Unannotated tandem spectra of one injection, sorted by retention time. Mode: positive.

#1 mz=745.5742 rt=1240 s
60.0815 / 6
86.0970 / 28
124.9999 / 16
184.0732 / 100
185.0767 / 9

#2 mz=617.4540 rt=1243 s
57.0708 / 100
67.0551 / 77
79.0550 / 77
123.1173 / 77
208.7939 / 53
244.9817 / 53
259.2432 / 59
557.0239 / 63

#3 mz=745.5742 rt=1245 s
60.0816 / 5
86.0970 / 29
125.0000 / 14
184.0731 / 100
185.0767 / 7

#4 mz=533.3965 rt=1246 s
55.0187 / 72
57.0707 / 46
73.0291 / 73
144.9620 / 47
263.1640 / 100
305.3268 / 46
420.4807 / 46
433.1544 / 57

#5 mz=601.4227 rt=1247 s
57.0707 / 100
89.0603 / 48
95.0855 / 41
102.8562 / 30
113.0358 / 29
166.1820 / 30
292.7264 / 32
342.2409 / 29

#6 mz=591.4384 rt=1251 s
55.9073 / 51
58.0815 / 54
66.9548 / 55
81.0710 / 100
109.1009 / 57
397.4189 / 65
541.3416 / 62
542.6918 / 70

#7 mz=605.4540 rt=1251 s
57.0708 / 55
69.0708 / 52
83.0860 / 51
187.1519 / 52
326.3064 / 57
327.3078 / 100
491.8877 / 47
571.9225 / 55

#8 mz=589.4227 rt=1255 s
71.0863 / 38
120.0584 / 27
193.0128 / 100
221.1154 / 37
319.1541 / 96
502.3845 / 30

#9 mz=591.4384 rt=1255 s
55.0550 / 63
67.0551 / 49
81.0708 / 55
89.0605 / 42
95.0860 / 100
312.6956 / 53

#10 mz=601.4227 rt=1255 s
52.9879 / 26
57.0708 / 78
60.0565 / 42
61.9557 / 28
67.0551 / 58
81.0705 / 100
83.0862 / 49
89.0603 / 53
95.0860 / 66
109.1017 / 43
142.0515 / 32
152.1137 / 36
178.0340 / 33
228.7762 / 37
228.7996 / 30

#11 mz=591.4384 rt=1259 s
57.0706 / 62
83.0862 / 100
85.1012 / 54
93.0704 / 63
140.0428 / 50
141.8821 / 49
142.9050 / 48
206.1614 / 63
275.0004 / 55
380.2720 / 57
429.4533 / 57
485.1890 / 55

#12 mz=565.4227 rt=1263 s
57.0473 / 19
69.0489 / 18
123.1174 / 21
195.0980 / 100
196.1022 / 88
197.1047 / 34

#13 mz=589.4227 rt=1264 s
52.0338 / 92
178.8266 / 85
335.1200 / 100
524.6329 / 100

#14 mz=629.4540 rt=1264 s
89.0602 / 100
95.9402 / 56
107.9453 / 56
139.0138 / 61
146.1687 / 66
194.0839 / 59
203.2514 / 57
277.3206 / 70
392.3513 / 60

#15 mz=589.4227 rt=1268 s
105.8849 / 100
123.1181 / 79
208.7984 / 82

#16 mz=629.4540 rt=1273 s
52.5693 / 6
55.4534 / 5
56.4627 / 5
56.6892 / 5
71.2526 / 14
71.2569 / 100
72.6467 / 6
76.5916 / 7
89.6764 / 6
97.7043 / 19
133.5993 / 5
146.3483 / 6
154.2010 / 6
168.4715 / 6
172.6919 / 5
204.7647 / 6
219.4779 / 6

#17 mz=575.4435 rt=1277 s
67.0549 / 100
69.0705 / 66
81.0706 / 81
95.0856 / 100
123.1168 / 61

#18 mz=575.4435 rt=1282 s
57.0707 / 57
66.8948 / 40
95.0860 / 100
105.9765 / 34
109.1019 / 32
134.1452 / 37
283.3488 / 38

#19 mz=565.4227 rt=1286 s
281.2945 / 16
282.2788 / 99
309.3260 / 16
310.3101 / 100

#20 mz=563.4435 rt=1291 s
57.0708 / 91
69.0707 / 63
70.9794 / 56
81.0706 / 58
83.0859 / 60
95.0863 / 76
112.0251 / 57
132.1064 / 58
156.2016 / 60
195.0989 / 100
209.1172 / 61
209.9680 / 64
451.1566 / 81
472.9977 / 60

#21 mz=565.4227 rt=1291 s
281.2945 / 14
282.2787 / 100
299.3070 / 5
309.3256 / 16
310.3100 / 97
327.3376 / 4

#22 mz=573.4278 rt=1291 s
51.0552 / 77
60.9917 / 77
85.1099 / 72
95.0857 / 100
142.1872 / 78
190.0598 / 89
269.1869 / 93

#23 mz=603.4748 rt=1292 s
63.9819 / 45
69.0707 / 100
81.0708 / 78
83.0861 / 58
95.0863 / 86
496.8366 / 46

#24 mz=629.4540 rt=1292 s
142.9263 / 90
184.7836 / 85
188.0420 / 100
282.0977 / 93

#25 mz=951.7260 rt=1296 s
89.0606 / 42
141.9060 / 47
227.2001 / 100
255.2311 / 62
383.7462 / 45

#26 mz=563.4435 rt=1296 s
53.9639 / 43
57.0708 / 52
67.0551 / 59
69.0707 / 55
71.0864 / 48
81.0704 / 53
95.0862 / 57
109.1021 / 43
172.9633 / 43
177.9007 / 42
185.1311 / 41
209.1173 / 100
219.8768 / 44

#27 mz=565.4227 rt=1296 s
57.0708 / 5
281.2959 / 17
282.2789 / 97
299.3044 / 6
309.3247 / 16
310.3103 / 100

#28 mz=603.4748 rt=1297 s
54.0617 / 45
55.0552 / 53
69.0708 / 68
81.0706 / 56
95.0859 / 100
103.0394 / 54
247.2715 / 49
448.3526 / 61

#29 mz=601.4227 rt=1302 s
57.0708 / 95
83.9982 / 69
86.1122 / 76
89.0600 / 96
105.9733 / 79
207.7614 / 77
256.1965 / 91
364.0001 / 89
374.7420 / 100
510.4458 / 96

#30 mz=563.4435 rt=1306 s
55.0553 / 37
57.0708 / 90
65.0290 / 38
69.0707 / 45
81.0703 / 72
85.1019 / 47
93.0796 / 46
95.0866 / 50
153.0544 / 49
209.1174 / 100
268.8864 / 39

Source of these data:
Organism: Homo sapiens
MS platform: Q Exactive Plus
This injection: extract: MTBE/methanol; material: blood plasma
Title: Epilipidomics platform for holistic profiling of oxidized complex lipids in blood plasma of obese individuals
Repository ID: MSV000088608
